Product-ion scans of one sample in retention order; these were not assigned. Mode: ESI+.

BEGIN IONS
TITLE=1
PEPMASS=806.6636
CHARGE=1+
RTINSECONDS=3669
91.053 5
93.069 4
95.084 9
107.085 5
119.084 7
121.099 5
146.980 7
184.071 100
185.074 6
294.312 5
361.268 10
389.299 18
392.290 8
415.315 37
417.331 5
747.531 4
END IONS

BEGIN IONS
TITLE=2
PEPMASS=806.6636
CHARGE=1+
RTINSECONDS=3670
183.957 14
250.300 9
264.141 8
361.046 6
392.409 36
415.299 25
463.332 10
591.825 5
592.516 9
624.485 8
626.786 24
627.625 11
664.726 18
665.675 38
674.271 14
690.380 14
728.469 8
747.595 100
748.653 6
770.692 7
777.700 24
788.797 11
803.341 4
END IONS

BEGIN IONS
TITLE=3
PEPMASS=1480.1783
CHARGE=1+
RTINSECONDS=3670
563.883 9
706.732 11
707.676 19
719.665 38
720.656 100
732.710 67
734.564 40
735.642 13
746.741 80
747.997 27
748.742 96
749.604 14
750.826 23
759.777 10
760.686 82
762.789 18
771.264 10
772.687 14
773.620 65
774.677 61
775.945 13
788.704 16
889.129 10
891.486 23
911.703 9
943.864 16
1281.288 12
1421.248 14
END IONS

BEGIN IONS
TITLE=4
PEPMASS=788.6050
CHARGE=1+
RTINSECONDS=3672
184.037 100
462.179 4
497.658 14
504.370 12
664.561 11
729.758 25
END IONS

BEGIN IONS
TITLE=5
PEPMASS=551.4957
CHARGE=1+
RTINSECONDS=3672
95.084 100
97.100 31
109.100 68
111.116 10
123.115 37
125.131 5
137.131 16
151.146 7
165.162 4
184.071 5
221.224 7
239.234 33
551.496 92
END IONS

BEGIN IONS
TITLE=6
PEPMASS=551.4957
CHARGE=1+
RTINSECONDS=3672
239.212 21
240.190 5
495.288 100
496.382 12
END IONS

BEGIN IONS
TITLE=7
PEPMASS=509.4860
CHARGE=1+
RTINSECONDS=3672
95.085 37
97.100 20
99.116 13
104.106 6
109.100 25
111.116 15
113.131 5
122.982 3
123.115 16
127.147 5
136.127 2
137.131 10
151.147 3
155.068 2
193.192 7
211.203 36
229.214 11
255.266 2
269.244 21
319.672 2
339.966 2
400.249 2
509.486 100
END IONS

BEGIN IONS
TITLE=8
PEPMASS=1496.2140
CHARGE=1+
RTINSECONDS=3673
746.745 12
747.726 15
748.686 100
749.677 18
762.696 16
931.796 8
END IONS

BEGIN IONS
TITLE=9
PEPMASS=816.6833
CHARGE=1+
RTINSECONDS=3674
184.071 100
185.074 24
186.075 14
END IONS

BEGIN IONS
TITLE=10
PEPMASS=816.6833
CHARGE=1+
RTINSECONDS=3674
184.032 100
185.071 32
186.032 16
757.628 8
798.915 19
END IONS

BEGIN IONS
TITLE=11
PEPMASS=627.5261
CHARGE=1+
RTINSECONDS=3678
95.085 6
119.084 6
121.100 7
131.084 8
133.100 7
145.099 6
159.115 8
161.131 9
171.115 7
173.130 8
175.146 7
185.130 8
187.146 6
199.145 10
201.161 8
209.130 6
211.145 8
213.161 15
215.176 8
223.146 7
227.176 17
269.223 25
283.238 15
293.223 45
311.233 100
329.244 8
385.269 9
627.525 60
END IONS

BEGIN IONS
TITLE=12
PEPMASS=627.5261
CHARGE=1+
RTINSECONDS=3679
195.170 7
213.122 35
227.154 22
263.222 10
269.193 14
278.307 12
283.110 12
287.219 6
291.757 6
293.325 34
295.356 7
297.353 10
311.235 100
315.250 9
329.278 15
341.259 62
345.427 18
349.197 8
353.208 9
367.300 7
385.273 53
387.242 15
403.250 7
525.353 8
535.611 6
557.440 8
571.382 15
609.607 34
END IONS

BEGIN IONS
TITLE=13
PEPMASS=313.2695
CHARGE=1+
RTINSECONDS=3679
95.084 22
97.100 6
103.074 4
109.100 15
111.116 2
117.090 2
123.116 9
137.131 3
151.146 1
239.234 5
257.244 17
313.270 100
END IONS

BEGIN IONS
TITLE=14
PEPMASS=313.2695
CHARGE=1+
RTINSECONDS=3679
95.050 17
97.132 7
117.084 6
123.132 22
125.018 6
137.158 25
139.076 5
237.769 4
239.216 74
257.219 100
END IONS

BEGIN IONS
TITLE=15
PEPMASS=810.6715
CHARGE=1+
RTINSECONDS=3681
618.674 11
628.736 13
629.757 33
630.653 100
631.645 7
632.664 10
646.723 4
647.747 8
648.720 41
751.682 15
END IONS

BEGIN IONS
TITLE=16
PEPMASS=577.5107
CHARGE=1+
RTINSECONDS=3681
93.069 5
95.085 49
97.100 22
107.084 5
109.100 36
111.116 10
121.100 13
123.115 18
125.131 3
135.115 15
137.131 8
149.131 9
151.146 5
163.146 4
165.162 4
221.224 3
239.234 13
247.239 8
265.249 19
577.511 100
END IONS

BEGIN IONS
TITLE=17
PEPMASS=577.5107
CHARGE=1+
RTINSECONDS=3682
137.168 7
139.113 5
165.183 10
217.233 6
237.193 5
239.254 38
240.106 9
247.260 19
265.259 100
266.267 18
293.318 4
314.159 6
321.325 17
503.419 18
521.496 4
END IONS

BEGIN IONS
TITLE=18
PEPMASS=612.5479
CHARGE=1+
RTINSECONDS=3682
147.161 4
148.984 5
264.265 100
265.268 74
280.705 4
502.017 5
505.235 5
552.862 5
566.140 5
END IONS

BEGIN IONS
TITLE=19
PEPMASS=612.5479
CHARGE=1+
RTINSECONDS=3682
264.275 100
265.311 82
269.294 4
313.296 14
339.379 13
340.304 26
356.303 5
367.365 6
388.402 5
578.656 35
596.522 39
END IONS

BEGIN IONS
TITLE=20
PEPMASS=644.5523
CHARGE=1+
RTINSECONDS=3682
245.189 64
264.260 67
347.109 19
361.432 25
424.334 29
434.375 14
565.561 14
614.866 41
616.732 29
626.583 100
636.286 11
END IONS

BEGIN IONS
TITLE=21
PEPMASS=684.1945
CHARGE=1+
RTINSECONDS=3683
147.064 4
149.043 33
167.053 5
221.082 44
223.061 7
225.040 31
239.092 18
266.996 5
281.048 16
285.006 23
299.058 16
341.014 80
355.066 68
359.024 100
400.979 14
418.990 6
429.083 39
474.997 6
END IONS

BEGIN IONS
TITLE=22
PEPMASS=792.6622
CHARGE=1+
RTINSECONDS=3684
252.266 12
264.266 100
282.276 12
614.616 5
END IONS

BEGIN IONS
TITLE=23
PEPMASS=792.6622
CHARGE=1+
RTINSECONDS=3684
264.285 46
600.664 4
612.648 100
614.711 15
630.684 31
END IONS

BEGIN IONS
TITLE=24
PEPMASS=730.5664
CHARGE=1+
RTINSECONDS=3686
294.312 7
339.285 100
367.316 24
392.287 17
END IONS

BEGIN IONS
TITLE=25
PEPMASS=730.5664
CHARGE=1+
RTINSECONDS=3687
339.307 22
341.103 4
364.398 14
367.284 6
392.243 100
588.613 7
605.594 5
712.638 20
END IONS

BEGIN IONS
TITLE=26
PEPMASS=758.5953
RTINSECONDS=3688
184.126 100
295.327 12
448.207 15
469.747 6
524.204 4
565.607 11
589.767 21
634.649 41
658.918 6
660.548 8
740.644 34
END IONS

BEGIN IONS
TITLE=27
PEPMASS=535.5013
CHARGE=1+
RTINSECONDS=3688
95.085 25
97.100 100
109.100 17
111.116 47
121.100 7
123.116 9
125.131 7
135.115 7
137.131 4
211.203 5
535.500 5
END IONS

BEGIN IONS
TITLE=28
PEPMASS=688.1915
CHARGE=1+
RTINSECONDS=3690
149.043 50
151.040 19
221.081 41
222.082 23
223.078 36
225.040 32
226.040 14
227.036 26
286.007 14
287.004 20
301.056 16
341.013 23
342.014 30
343.011 79
344.012 32
345.010 28
355.066 17
356.066 24
357.063 66
358.063 29
359.028 33
360.025 38
361.021 100
362.022 44
363.019 41
431.080 34
432.081 17
433.079 29
END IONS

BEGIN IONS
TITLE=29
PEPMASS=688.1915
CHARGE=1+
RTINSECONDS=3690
341.031 5
342.039 6
343.082 19
344.022 9
345.081 9
355.086 7
356.147 6
357.063 25
358.087 11
359.029 10
429.097 16
430.117 27
431.115 100
432.087 58
433.093 85
449.177 4
671.513 8
END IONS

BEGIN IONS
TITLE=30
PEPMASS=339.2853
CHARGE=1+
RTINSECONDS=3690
93.069 4
95.084 15
97.064 2
97.100 12
99.079 1
107.084 4
109.100 9
111.079 3
111.116 5
121.100 12
123.115 4
125.095 2
125.131 1
135.115 12
137.131 2
139.110 3
149.131 7
151.146 2
153.125 2
163.146 3
165.162 2
167.141 1
177.161 2
191.176 1
205.192 1
247.239 6
265.249 9
339.285 100
END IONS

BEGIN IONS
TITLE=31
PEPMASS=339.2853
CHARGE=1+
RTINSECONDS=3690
81.093 7
83.117 5
107.122 7
111.089 4
121.104 7
135.149 19
137.085 5
149.163 11
151.198 6
163.167 10
167.154 6
195.238 6
247.210 69
265.249 100
321.199 4
END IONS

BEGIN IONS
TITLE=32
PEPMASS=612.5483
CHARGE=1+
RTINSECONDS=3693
226.212 10
247.272 9
264.304 100
283.272 6
299.361 6
313.275 6
339.356 4
355.015 18
577.661 16
584.626 6
593.652 13
END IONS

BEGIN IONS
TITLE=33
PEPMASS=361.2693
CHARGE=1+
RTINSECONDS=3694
82.103 4
97.012 4
105.097 17
121.018 6
128.977 13
137.055 7
149.064 5
157.014 28
171.116 35
173.027 7
177.172 9
187.065 8
203.135 82
221.102 16
266.105 5
269.256 100
270.207 8
271.285 8
END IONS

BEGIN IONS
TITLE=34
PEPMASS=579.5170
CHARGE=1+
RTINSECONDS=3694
93.069 12
94.072 5
95.085 100
96.088 29
97.100 41
98.104 12
107.084 12
109.100 57
110.103 21
111.116 11
112.119 4
121.100 28
122.103 12
123.115 22
124.119 9
135.115 25
136.118 13
137.131 9
149.131 12
150.134 6
163.146 5
240.237 4
248.242 5
265.249 5
266.253 5
579.518 12
END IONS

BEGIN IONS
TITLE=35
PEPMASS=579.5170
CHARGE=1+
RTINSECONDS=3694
166.175 15
179.134 20
241.271 19
247.302 100
266.128 31
296.257 10
313.343 29
314.316 13
315.221 12
439.192 53
447.354 16
456.449 40
477.686 27
509.380 14
561.569 64
562.648 23
563.500 18
END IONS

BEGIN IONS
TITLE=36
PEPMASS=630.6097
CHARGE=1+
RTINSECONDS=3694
252.265 12
264.265 100
282.275 22
612.599 9
630.610 8
END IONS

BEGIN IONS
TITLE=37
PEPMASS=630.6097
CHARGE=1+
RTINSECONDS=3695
264.224 100
282.342 9
348.232 4
408.360 10
585.022 5
600.663 18
612.647 84
613.395 11
END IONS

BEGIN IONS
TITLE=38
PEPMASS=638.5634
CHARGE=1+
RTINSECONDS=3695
283.259 100
311.290 94
339.285 15
END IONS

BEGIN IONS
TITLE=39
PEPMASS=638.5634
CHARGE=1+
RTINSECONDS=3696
283.233 100
311.318 92
339.302 7
582.284 6
603.770 6
620.759 13
621.575 16
638.569 18
END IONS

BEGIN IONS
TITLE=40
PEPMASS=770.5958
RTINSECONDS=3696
146.980 15
184.071 100
565.548 22
587.529 7
711.520 53
770.594 16
END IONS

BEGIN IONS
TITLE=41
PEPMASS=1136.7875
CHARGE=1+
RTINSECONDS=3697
283.071 26
284.865 13
292.829 15
329.130 26
336.147 22
389.917 13
445.263 33
474.753 10
523.608 43
618.776 53
648.718 22
795.010 12
909.754 27
963.045 100
985.743 17
1076.953 38
1086.543 14
1090.841 13
1093.828 39
1116.491 15
1118.355 14
1120.010 62
END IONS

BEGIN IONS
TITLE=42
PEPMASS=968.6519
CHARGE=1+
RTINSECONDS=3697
253.189 13
264.276 10
266.156 16
278.305 20
328.944 18
381.101 15
614.921 13
626.629 26
627.261 16
628.811 67
640.379 20
644.676 100
658.573 18
659.445 16
668.701 10
684.677 17
736.565 17
779.763 23
806.767 11
828.136 21
867.623 12
870.036 36
896.640 13
905.292 21
912.766 18
927.109 26
932.100 87
950.042 56
END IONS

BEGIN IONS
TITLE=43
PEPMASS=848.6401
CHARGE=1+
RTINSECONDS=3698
183.996 100
533.316 6
725.520 9
789.655 38
830.779 7
846.801 6
END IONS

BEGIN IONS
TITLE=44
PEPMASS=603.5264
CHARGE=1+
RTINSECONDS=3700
93.069 8
95.084 49
97.064 2
97.100 31
99.079 2
107.084 10
109.100 34
111.079 3
111.116 13
121.100 31
123.115 16
125.094 2
125.131 2
135.115 30
137.131 6
139.110 3
149.131 16
151.146 6
153.125 2
163.146 8
165.162 5
177.161 4
191.177 2
247.239 15
265.249 33
339.284 3
529.491 3
603.526 100
END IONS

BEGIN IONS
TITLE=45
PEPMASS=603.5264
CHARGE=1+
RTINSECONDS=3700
135.092 4
149.147 6
177.137 6
247.246 18
265.264 100
293.333 4
321.262 25
339.301 29
511.578 7
529.553 54
530.537 5
547.533 13
END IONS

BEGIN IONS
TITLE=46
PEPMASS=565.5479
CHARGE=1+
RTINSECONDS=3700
95.085 31
97.100 18
99.116 7
109.100 25
111.116 10
113.131 9
123.115 14
137.130 7
221.222 4
239.233 23
257.245 6
267.265 9
276.052 4
281.292 27
282.275 100
297.275 14
299.302 38
303.223 4
309.324 29
310.306 90
327.333 40
519.159 4
565.552 53
END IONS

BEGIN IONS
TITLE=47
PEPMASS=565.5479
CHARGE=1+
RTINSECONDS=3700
123.133 7
127.130 9
151.093 5
155.156 4
169.167 18
197.155 50
211.229 12
253.250 61
263.272 5
297.331 46
309.264 100
325.910 4
359.150 5
488.433 4
546.464 8
END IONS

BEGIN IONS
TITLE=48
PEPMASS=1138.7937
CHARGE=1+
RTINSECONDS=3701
328.935 26
330.945 22
387.051 11
390.164 32
482.789 15
490.542 8
498.312 12
524.083 29
547.569 11
565.276 18
616.764 17
650.750 33
690.683 6
777.608 40
784.341 7
785.691 23
804.678 16
872.240 5
916.742 6
951.599 19
953.582 32
969.529 6
1045.310 5
1080.229 28
1095.856 10
1118.950 15
1121.011 100
1122.555 23
END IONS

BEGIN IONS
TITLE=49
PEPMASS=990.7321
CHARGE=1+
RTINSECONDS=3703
327.193 4
375.889 6
388.099 10
402.486 7
418.297 8
426.104 10
634.492 6
648.696 36
657.844 8
667.821 15
723.596 6
725.480 6
794.983 15
830.756 6
874.898 7
930.590 5
932.391 87
934.989 4
936.904 4
947.241 6
972.836 100
973.660 10
END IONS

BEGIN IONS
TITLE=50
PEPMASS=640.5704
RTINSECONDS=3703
283.300 21
284.268 12
311.347 16
312.293 14
313.309 6
341.341 5
604.728 6
622.711 100
623.621 6
624.251 5
END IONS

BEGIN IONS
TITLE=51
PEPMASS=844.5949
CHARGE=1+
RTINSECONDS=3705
183.890 17
192.865 12
337.100 6
463.855 8
465.026 15
490.146 9
501.794 22
506.223 9
520.451 28
641.521 9
649.669 35
659.737 62
661.448 35
720.574 20
721.570 44
722.713 16
784.604 54
785.452 100
808.933 13
815.181 18
826.033 16
826.804 12
END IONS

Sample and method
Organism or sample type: Homo sapiens
Instrument: LTQ Orbitrap Velos
Study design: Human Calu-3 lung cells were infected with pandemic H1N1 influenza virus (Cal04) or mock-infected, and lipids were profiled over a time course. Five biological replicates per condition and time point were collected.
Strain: Calu-3
Material: cultured lung cells, lipid extract
Time: 48 h
Extract: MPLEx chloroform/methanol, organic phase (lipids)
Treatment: mock infection
Method: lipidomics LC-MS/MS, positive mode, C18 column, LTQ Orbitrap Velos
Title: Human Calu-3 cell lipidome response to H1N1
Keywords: omics, lipidomics, H7N9
